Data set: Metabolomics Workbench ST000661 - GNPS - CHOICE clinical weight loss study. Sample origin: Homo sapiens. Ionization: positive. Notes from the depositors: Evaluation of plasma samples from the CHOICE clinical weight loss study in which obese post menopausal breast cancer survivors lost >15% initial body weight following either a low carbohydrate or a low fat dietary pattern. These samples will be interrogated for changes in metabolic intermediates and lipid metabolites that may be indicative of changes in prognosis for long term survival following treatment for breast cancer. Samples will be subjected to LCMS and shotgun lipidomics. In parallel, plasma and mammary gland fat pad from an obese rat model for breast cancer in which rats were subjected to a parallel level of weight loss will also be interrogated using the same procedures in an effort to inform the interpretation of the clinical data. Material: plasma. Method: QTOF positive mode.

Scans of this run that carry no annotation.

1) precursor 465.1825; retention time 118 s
<pre>
1. 83.0520|3
2. 112.9982|4
3. 117.0110|7
4. 147.0175|2
5. 195.0416|11
6. 213.0511|33
7. 259.0140|54
8. 331.1319|15
9. 377.0914|5
10. 387.1927|3
11. 409.1154|9
12. 409.1414|5
13. 433.1400|6
14. 433.1594|6
15. 465.1831|100
</pre>

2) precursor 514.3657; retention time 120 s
<pre>
1. 104.1087|7
2. 125.0021|13
3. 163.0189|5
4. 166.0644|11
5. 184.0748|100
6. 185.0758|6
7. 186.0776|12
8. 232.9832|6
9. 327.2964|29
10. 457.1966|5
11. 458.1575|73
12. 492.3454|13
13. 496.3590|10
14. 510.3698|11
15. 514.3675|68
</pre>

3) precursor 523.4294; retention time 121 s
<pre>
1. 86.0997|7
2. 104.1092|19
3. 105.1094|7
4. 184.0736|100
5. 185.0774|23
6. 340.2954|7
7. 446.2881|5
8. 469.4131|9
9. 487.4167|13
10. 505.3467|54
11. 505.4240|23
12. 521.7108|10
13. 523.4286|14
</pre>

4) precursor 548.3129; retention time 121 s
<pre>
1. 86.1012|1
2. 104.1093|7
3. 125.0047|1
4. 184.0738|9
5. 433.2226|1
6. 447.2789|1
7. 487.2828|1
8. 489.2396|19
9. 492.2763|3
10. 530.3568|2
11. 548.3120|100
</pre>

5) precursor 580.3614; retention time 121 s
<pre>
1. 59.0656|2
2. 184.0735|40
3. 465.1635|2
4. 465.1795|2
5. 522.3582|15
6. 580.3624|100
</pre>

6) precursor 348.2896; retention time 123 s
<pre>
1. 181.0697|7
2. 195.0347|7
3. 307.1950|100
4. 313.2702|8
5. 325.2074|6
6. 331.2611|5
7. 348.2896|37
</pre>

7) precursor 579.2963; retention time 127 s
<pre>
1. 59.0632|17
2. 59.0780|3
3. 109.1226|1
4. 116.9707|2
5. 195.0343|4
6. 281.1404|3
7. 355.2162|6
8. 385.0732|2
9. 385.2165|5
10. 385.2248|5
11. 417.1563|1
12. 435.1941|1
13. 465.1833|5
14. 465.2329|2
15. 477.2286|1
16. 519.2139|2
17. 519.2412|2
18. 519.3248|2
19. 535.2219|1
20. 561.1832|1
21. 579.2969|100
</pre>

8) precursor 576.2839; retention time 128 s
<pre>
1. 88.0771|16
2. 195.0374|5
3. 433.1547|49
4. 489.2067|7
5. 520.3634|2
6. 531.2786|3
7. 535.3604|3
8. 576.2891|100
</pre>

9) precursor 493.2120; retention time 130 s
<pre>
1. 215.1447|7
2. 223.0509|11
3. 271.2054|8
4. 279.1181|9
5. 321.0330|20
6. 335.1780|29
7. 377.0912|43
8. 433.1539|100
</pre>

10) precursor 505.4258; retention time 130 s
<pre>
1. 183.0461|7
2. 195.0325|7
3. 229.0061|42
4. 285.1695|13
5. 377.1090|5
6. 393.3308|10
7. 435.1715|63
8. 505.4241|100
</pre>

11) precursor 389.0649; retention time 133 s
<pre>
1. 116.9680|37
2. 134.9793|4
3. 195.0358|100
4. 371.0562|18
5. 389.0639|6
</pre>

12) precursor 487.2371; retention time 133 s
<pre>
1. 146.8732|12
2. 148.8900|5
3. 151.0515|4
4. 217.0998|7
5. 232.9825|27
6. 235.1102|13
7. 281.0703|19
8. 324.9078|22
9. 427.0154|100
10. 443.3162|8
11. 445.0229|15
12. 487.2401|60
</pre>

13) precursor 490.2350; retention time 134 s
<pre>
1. 146.8759|10
2. 147.0201|32
3. 148.0249|8
4. 148.8900|16
5. 232.9830|78
6. 233.9849|19
7. 295.1953|5
8. 296.0070|5
9. 296.1974|12
10. 310.1660|11
11. 321.0268|45
12. 322.0337|40
13. 347.0828|5
14. 377.0872|40
15. 377.1062|19
16. 378.0968|100
17. 427.0088|7
18. 433.1492|6
19. 434.1554|46
20. 434.2037|6
21. 449.3089|21
22. 488.6555|6
</pre>

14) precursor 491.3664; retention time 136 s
<pre>
1. 98.0209|3
2. 116.9676|7
3. 151.0403|4
4. 177.0237|6
5. 195.0365|56
6. 211.1337|11
7. 233.9773|3
8. 235.0767|35
9. 315.2455|4
10. 431.1061|15
11. 431.1375|17
12. 431.1807|16
13. 431.2364|7
14. 433.2650|23
15. 435.1771|5
16. 473.2465|22
17. 473.3651|2
18. 491.3685|100
</pre>

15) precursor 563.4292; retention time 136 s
<pre>
1. 59.0638|4
2. 162.9577|3
3. 283.1870|5
4. 339.2475|16
5. 342.3113|1
6. 503.2041|1
7. 503.2659|7
8. 504.2599|21
9. 504.2947|2
10. 510.9086|2
11. 545.4124|1
12. 561.6290|1
13. 561.6751|2
14. 563.4293|100
</pre>

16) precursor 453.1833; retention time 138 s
<pre>
1. 217.0203|12
2. 259.0648|73
3. 295.1979|6
4. 319.2019|18
5. 453.1861|100
</pre>

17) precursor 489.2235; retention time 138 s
<pre>
1. 146.8745|2
2. 148.8876|5
3. 232.9828|46
4. 250.9942|5
5. 294.9926|13
6. 295.1967|3
7. 377.0881|10
8. 429.1337|5
9. 433.1494|3
10. 489.2237|100
</pre>

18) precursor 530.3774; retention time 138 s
<pre>
1. 232.9828|29
2. 387.1214|5
3. 471.3036|15
4. 489.2239|100
5. 530.3795|31
</pre>

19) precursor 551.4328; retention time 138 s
<pre>
1. 184.0750|20
2. 234.9894|4
3. 252.9926|4
4. 294.0067|6
5. 295.1969|100
6. 313.2267|5
7. 341.3073|7
8. 487.2699|6
9. 490.2224|4
10. 491.1693|4
11. 491.2367|32
12. 533.4571|6
13. 551.4345|93
</pre>

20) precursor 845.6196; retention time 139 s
<pre>
1. 104.1034|1
2. 184.0740|2
3. 447.2201|1
4. 546.3398|2
5. 589.2386|1
6. 651.4430|8
7. 785.4214|11
8. 785.4434|1
9. 818.5585|2
10. 827.4167|1
11. 827.4756|2
12. 831.0340|1
13. 845.6227|100
</pre>

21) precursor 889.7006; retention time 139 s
<pre>
1. 184.0716|13
2. 546.3415|15
3. 547.3635|17
4. 829.6320|100
5. 829.7028|19
6. 889.7031|36
</pre>

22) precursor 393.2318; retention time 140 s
<pre>
1. 115.0757|7
2. 121.0292|4
3. 149.0237|100
4. 167.0343|9
5. 195.0380|7
6. 279.1594|12
7. 302.1840|5
8. 311.1765|14
9. 351.2201|12
10. 376.2577|39
11. 376.2890|7
12. 393.2299|11
</pre>

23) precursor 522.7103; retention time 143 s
<pre>
1. 86.0975|12
2. 104.1093|5
3. 124.9968|11
4. 184.0740|100
5. 468.3927|6
6. 486.3960|15
7. 504.3468|40
8. 504.3822|9
9. 504.4147|26
10. 506.3598|11
11. 506.3784|6
</pre>

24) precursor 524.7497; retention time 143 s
<pre>
1. 86.0990|6
2. 104.1091|25
3. 125.0009|9
4. 184.0746|100
5. 341.3061|7
6. 506.3626|41
7. 522.7124|6
</pre>

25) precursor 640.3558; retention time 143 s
<pre>
1. 104.1088|7
2. 184.0731|19
3. 341.3052|5
4. 506.3612|13
5. 513.8184|4
6. 543.3470|100
7. 562.3251|6
8. 640.3565|15
</pre>

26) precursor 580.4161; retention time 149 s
<pre>
1. 184.0744|5
2. 369.3516|100
3. 459.2189|38
4. 477.2330|5
5. 510.7695|6
6. 520.2711|51
7. 522.3488|5
8. 539.3373|4
9. 562.3211|7
10. 580.4086|32
</pre>

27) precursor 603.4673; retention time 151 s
<pre>
1. 219.1756|10
2. 321.2106|100
3. 339.2202|8
4. 603.4643|80
</pre>

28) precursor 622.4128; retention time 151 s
<pre>
1. 104.1096|3
2. 184.0733|27
3. 240.0954|2
4. 321.2017|6
5. 323.2213|2
6. 427.0205|3
7. 503.2533|6
8. 506.2886|10
9. 562.3192|14
10. 566.2460|3
11. 622.4088|100
</pre>

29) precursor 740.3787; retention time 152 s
<pre>
1. 104.1089|4
2. 341.3052|4
3. 487.2848|35
4. 546.3527|100
5. 680.3182|4
6. 681.3793|8
7. 740.3801|40
</pre>

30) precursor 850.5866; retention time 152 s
<pre>
1. 104.1092|4
2. 219.1685|3
3. 487.2766|12
4. 546.3577|47
5. 656.4222|14
6. 656.4540|32
7. 667.4457|36
8. 747.4910|22
9. 790.4849|5
10. 791.4470|10
11. 791.4726|15
12. 850.5961|100
</pre>

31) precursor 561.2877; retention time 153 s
<pre>
1. 59.0630|16
2. 59.0687|8
3. 59.0773|3
4. 184.0784|6
5. 323.2240|2
6. 381.1537|4
7. 459.2083|7
8. 459.2338|12
9. 501.2569|2
10. 501.2702|7
11. 520.2681|41
12. 561.2874|100
</pre>

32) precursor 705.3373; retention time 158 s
<pre>
1. 69.0476|20
2. 184.0714|3
3. 562.1935|1
4. 581.2479|2
5. 582.2481|2
6. 643.3324|1
7. 645.3215|11
8. 659.2927|2
9. 663.3164|1
10. 675.2469|1
11. 705.3449|100
</pre>

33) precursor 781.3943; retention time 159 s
<pre>
1. 369.1827|5
2. 660.2903|5
3. 708.3060|14
4. 764.3678|100
5. 781.3940|28
</pre>

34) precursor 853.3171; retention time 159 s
<pre>
1. 217.0177|36
2. 659.2876|64
3. 853.3162|100
</pre>

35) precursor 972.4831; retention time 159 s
<pre>
1. 581.2430|15
2. 637.3060|100
3. 654.3326|26
4. 972.4865|21
</pre>

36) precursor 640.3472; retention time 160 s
<pre>
1. 339.0295|5
2. 395.0926|5
3. 527.1838|11
4. 528.1907|23
5. 583.2493|33
6. 584.2529|100
</pre>

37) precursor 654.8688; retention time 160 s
<pre>
1. 337.0243|4
2. 525.1813|14
3. 581.2433|47
4. 582.2477|15
5. 637.3063|100
6. 638.3083|45
</pre>

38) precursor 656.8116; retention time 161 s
<pre>
1. 337.0245|6
2. 525.1836|10
3. 527.1859|6
4. 581.2419|36
5. 582.2438|13
6. 583.2512|32
7. 637.3030|99
8. 639.3126|100
9. 654.3306|10
10. 656.8115|17
</pre>

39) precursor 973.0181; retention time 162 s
<pre>
1. 581.2421|16
2. 582.2474|6
3. 637.3063|100
4. 638.3101|49
5. 654.3307|27
6. 655.3356|11
</pre>

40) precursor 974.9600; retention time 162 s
<pre>
1. 581.2426|17
2. 637.3061|100
3. 638.3101|8
4. 654.3311|14
5. 659.2878|76
6. 974.9611|87
</pre>

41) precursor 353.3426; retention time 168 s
<pre>
1. 69.0757|6
2. 85.0420|4
3. 95.0892|5
4. 111.1190|4
5. 123.1183|8
6. 127.0881|4
7. 146.8744|11
8. 148.8897|23
9. 151.1502|6
10. 195.0385|17
11. 232.9828|100
12. 250.9933|7
13. 252.1384|7
14. 270.1393|8
15. 270.1526|4
16. 293.0032|79
17. 294.0117|5
18. 353.3419|59
</pre>

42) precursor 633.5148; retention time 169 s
<pre>
1. 59.0637|100
2. 195.0360|47
3. 254.1223|11
4. 283.1090|15
5. 299.1394|31
6. 353.0551|8
7. 353.2010|23
8. 354.2290|13
9. 355.2105|51
10. 355.2335|8
11. 433.1442|14
12. 455.2271|19
13. 497.1354|10
14. 498.1480|33
15. 548.4309|11
16. 556.1450|11
17. 571.1817|59
18. 591.2968|11
19. 615.1700|33
20. 615.4244|22
21. 616.1665|22
22. 631.4330|11
</pre>

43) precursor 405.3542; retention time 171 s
<pre>
1. 59.0637|4
2. 116.9685|30
3. 152.9856|9
4. 195.0362|100
5. 319.2783|10
6. 323.2231|30
</pre>

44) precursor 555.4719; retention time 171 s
<pre>
1. 59.0639|21
2. 371.0984|1
3. 372.1072|1
4. 495.2715|2
5. 520.4385|7
6. 555.4705|100
</pre>

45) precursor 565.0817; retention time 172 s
<pre>
1. 195.0361|22
2. 310.9959|5
3. 329.0083|12
4. 371.0531|100
5. 565.0826|7
</pre>

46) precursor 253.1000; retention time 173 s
<pre>
1. 59.0636|46
2. 116.9687|74
3. 134.9788|6
4. 195.0360|100
</pre>

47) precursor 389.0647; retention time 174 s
<pre>
1. 116.9684|36
2. 134.9787|5
3. 195.0360|100
4. 371.0541|17
5. 389.0657|6
</pre>

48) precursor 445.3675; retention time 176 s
<pre>
1. 165.0902|12
2. 195.0332|20
3. 385.1327|14
4. 427.3603|39
5. 428.3557|19
6. 445.3610|100
</pre>

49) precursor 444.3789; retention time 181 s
<pre>
1. 59.0644|68
2. 59.0749|19
3. 310.2101|3
4. 444.3795|100
</pre>

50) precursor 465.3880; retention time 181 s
<pre>
1. 195.0372|15
2. 195.0565|8
3. 465.3889|100
</pre>

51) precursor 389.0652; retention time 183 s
<pre>
1. 116.9685|31
2. 134.9787|4
3. 195.0356|100
4. 371.0535|18
5. 389.0646|6
</pre>

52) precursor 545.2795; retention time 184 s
<pre>
1. 183.0417|13
2. 229.0023|45
3. 379.1028|10
4. 379.1369|7
5. 417.1537|5
6. 435.1696|100
7. 485.2791|6
8. 487.0364|6
9. 545.2750|45
</pre>

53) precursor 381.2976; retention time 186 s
<pre>
1. 149.0256|4
2. 195.0383|13
3. 254.1558|2
4. 321.2108|3
5. 363.9949|4
6. 381.2977|100
</pre>

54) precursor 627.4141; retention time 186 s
<pre>
1. 195.0358|9
2. 219.1736|100
3. 434.3634|33
4. 627.4153|33
</pre>

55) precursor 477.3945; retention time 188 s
<pre>
1. 59.0613|4
2. 116.9710|8
3. 153.0653|2
4. 189.1647|3
5. 195.0320|18
6. 195.0535|8
7. 417.1553|16
8. 417.3455|8
9. 459.3630|17
10. 460.2825|8
11. 477.3911|100
</pre>

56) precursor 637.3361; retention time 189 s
<pre>
1. 232.9841|18
2. 293.0047|7
3. 325.0282|8
4. 353.1850|7
5. 503.2393|57
6. 517.2546|9
7. 525.1794|10
8. 525.2157|6
9. 577.2755|88
10. 581.2499|31
11. 581.2776|13
12. 619.0063|4
13. 637.3397|100
</pre>

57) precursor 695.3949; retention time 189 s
<pre>
1. 59.0640|20
2. 184.0721|15
3. 217.0163|11
4. 308.9321|14
5. 351.3071|45
6. 411.0352|100
7. 429.0512|15
8. 501.3912|10
9. 580.5376|52
10. 580.5689|14
11. 635.4573|16
12. 660.4233|5
</pre>

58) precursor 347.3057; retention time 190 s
<pre>
1. 57.0742|6
2. 69.0731|5
3. 71.0888|12
4. 95.0880|14
5. 253.2492|13
6. 254.2630|6
7. 255.2639|65
8. 273.2726|15
9. 329.2956|100
10. 347.3064|33
</pre>

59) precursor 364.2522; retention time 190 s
<pre>
1. 95.0900|4
2. 254.2566|4
3. 323.2246|100
4. 329.2948|30
5. 341.2354|7
6. 347.3080|15
</pre>

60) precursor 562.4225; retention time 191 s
<pre>
1. 217.0179|100
2. 218.0211|25
3. 368.2864|7
4. 502.2798|17
5. 521.2528|5
6. 562.4212|62
</pre>
